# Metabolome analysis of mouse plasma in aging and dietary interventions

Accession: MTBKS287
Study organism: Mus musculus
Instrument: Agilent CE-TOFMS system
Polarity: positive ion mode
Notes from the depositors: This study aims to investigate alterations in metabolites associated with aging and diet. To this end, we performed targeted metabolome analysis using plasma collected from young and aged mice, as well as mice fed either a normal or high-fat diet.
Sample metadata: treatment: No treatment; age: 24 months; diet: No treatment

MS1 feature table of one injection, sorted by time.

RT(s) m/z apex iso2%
216 66.672 4.3e3 -
216 487.359 3.2e3 -
217 66.804 3.6e3 -
217 66.029 8.6e3 -
217 66.253 7.9e3 -
217 117.006 2.8e3 -
217 182.038 2.7e3 -
219 87.042 3.9e3 -
220 66.898 3.4e3 -
221 65.968 9.3e3 -
221 68.022 3.8e3 -
221 66.870 3.5e3 -
222 425.220 7.3e3 -
222 66.662 4.5e3 -
222 83.149 2.6e3 -
223 153.031 6.8e3 -
223 66.474 5.4e3 -
223 93.053 3.3e3 -
223 64.016 3.2e3 -
225 107.069 3.9e3 -
225 93.050 3.9e3 -
225 67.016 3.3e3 -
226 55.037 9.9e3 -
227 457.353 3.1e3 -
227 165.014 2.6e3 -
229 377.330 3.1e3 -
231 64.979 2.6e3 -
231 67.218 3.2e3 -
231 135.023 3.0e3 -
232 162.995 3.4e3 -
232 297.239 2.8e3 -
233 66.253 8.0e3 -
233 66.757 3.9e3 -
233 67.026 3.4e3 -
234 116.986 4.3e3 -
235 68.019 3.8e3 -
236 151.089 3.9e3 -
237 182.033 3.2e3 -
238 164.984 2.7e3 -
239 65.968 9.3e3 -
239 67.318 2.8e3 -
240 67.026 3.3e3 -
241 135.028 2.9e3 -
241 66.380 6.2e3 -
241 116.996 4.4e3 -
241 64.016 3.2e3 -
241 297.239 2.9e3 -
242 162.996 3.6e3 -
243 107.073 3.5e3 -
245 66.024 8.9e3 -
245 151.095 4.4e3 -
245 68.018 3.7e3 -
245 66.945 3.2e3 -
246 165.058 6.1e3 -
247 55.037 1.0e4 -
247 66.620 4.3e3 -
248 67.185 3.1e3 -
249 297.246 2.8e3 -
251 66.230 8.2e3 -
251 66.493 5.3e3 -
251 68.021 4.1e3 -
251 135.024 2.6e3 -
253 377.330 3.1e3 -
253 68.072 2.8e3 -
255 164.985 2.7e3 -
255 153.031 7.1e3 -
255 162.991 4.4e3 -
255 83.149 3.0e3 -
256 182.033 3.4e3 -
257 68.017 3.8e3 -
258 297.239 2.8e3 -
259 64.016 3.2e3 -
259 66.785 4.0e3 -
260 116.986 4.4e3 -
261 68.076 2.7e3 -
262 66.029 9.0e3 -
263 107.069 3.9e3 -
263 165.063 5.3e3 -
263 68.023 4.1e3 -
266 425.220 7.0e3 -
267 117.010 2.6e3 -
269 93.053 3.7e3 -
269 64.019 2.9e3 -
270 68.015 3.7e3 -
271 55.037 1.0e4 -
271 66.521 5.0e3 -
271 97.203 2.6e3 -
272 66.493 5.6e3 -
273 66.879 3.5e3 -
273 67.209 3.0e3 -
273 385.291 2.7e3 -
274 66.724 4.1e3 -
275 66.371 6.2e3 -
277 67.002 3.2e3 -
277 65.790 1.3e4 -
277 107.069 4.0e3 -
279 66.409 5.8e3 -
279 64.020 2.9e3 -
280 66.822 4.1e3 -
281 153.031 7.6e3 -
281 66.488 5.2e3 -
281 65.977 9.2e3 -
282 66.024 8.7e3 -
283 93.053 3.3e3 -
283 66.328 7.0e3 -
284 162.991 3.8e3 -
285 67.021 3.5e3 -
285 64.980 3.0e3 -
285 165.014 2.6e3 -
286 66.253 8.1e3 -
287 55.037 1.1e4 -
287 68.017 4.2e3 -
287 107.073 3.9e3 -
287 66.784 4.0e3 -
289 68.023 4.1e3 -
289 64.016 3.1e3 -
290 93.050 4.2e3 -
291 66.333 6.5e3 -
291 64.019 2.9e3 -
292 66.474 5.2e3 -
294 55.037 1.0e4 -
294 162.995 3.5e3 -
295 116.996 4.2e3 -
295 135.028 2.9e3 -
295 153.035 6.2e3 -
295 66.606 4.7e3 -
295 64.017 3.4e3 -
296 116.986 4.1e3 -
297 65.785 1.3e4 -
297 66.230 8.5e3 -
299 425.220 6.6e3 -
299 297.245 2.6e3 -
300 97.212 2.7e3 -
301 66.582 4.8e3 -
302 66.898 3.3e3 -
303 66.950 3.3e3 -
305 116.996 4.5e3 -
305 66.672 4.5e3 -
305 297.239 2.6e3 -
306 425.213 6.5e3 -
307 65.752 1.3e4 -
307 66.160 1.3e4 -
307 67.162 4.1e3 -
307 66.432 5.9e3 -
307 162.995 3.6e3 -
308 69.056 8.0e3 -
308 425.219 6.9e3 -
308 97.171 5.7e3 -
309 67.214 3.4e3 -
310 107.069 3.9e3 -
311 66.024 8.6e3 -
312 153.031 7.3e3 -
313 68.999 5.3e3 -
313 55.037 1.1e4 -
313 66.531 5.2e3 -
315 116.996 5.0e3 -
315 66.879 3.7e3 -
315 93.053 3.5e3 -
317 66.502 5.5e3 -
317 135.024 3.1e3 -
317 251.073 3.3e3 -
319 65.991 9.1e3 -
319 66.029 8.8e3 -
319 68.023 4.2e3 -
320 425.213 6.7e3 -
320 66.964 3.3e3 -
321 65.837 1.2e4 -
321 55.037 1.1e4 -
321 93.053 3.3e3 -
321 83.149 2.8e3 -
322 107.073 4.0e3 -
323 66.160 1.3e4 -
324 66.253 7.8e3 -
324 165.063 5.7e3 -
324 297.239 2.8e3 -
325 425.219 6.7e3 -
325 179.028 3.0e3 -
326 67.162 3.5e3 -
326 135.027 3.1e3 -
327 65.930 1.0e4 -
327 66.955 3.3e3 -
327 87.079 2.8e3 -
327 425.213 6.5e3 -
329 93.050 3.8e3 -
330 67.290 2.8e3 -
330 117.010 2.7e3 -
330 164.984 2.6e3 -
331 151.095 4.3e3 -
332 75.080 6.2e3 -
333 66.024 8.8e3 -
333 67.026 3.3e3 -
333 385.291 2.7e3 -
334 425.220 6.8e3 -
335 162.995 3.5e3 -
336 68.076 2.6e3 -
337 66.742 3.9e3 -
338 107.069 4.4e3 -
339 66.230 8.4e3 -
339 66.484 5.3e3 -
340 66.418 5.9e3 -
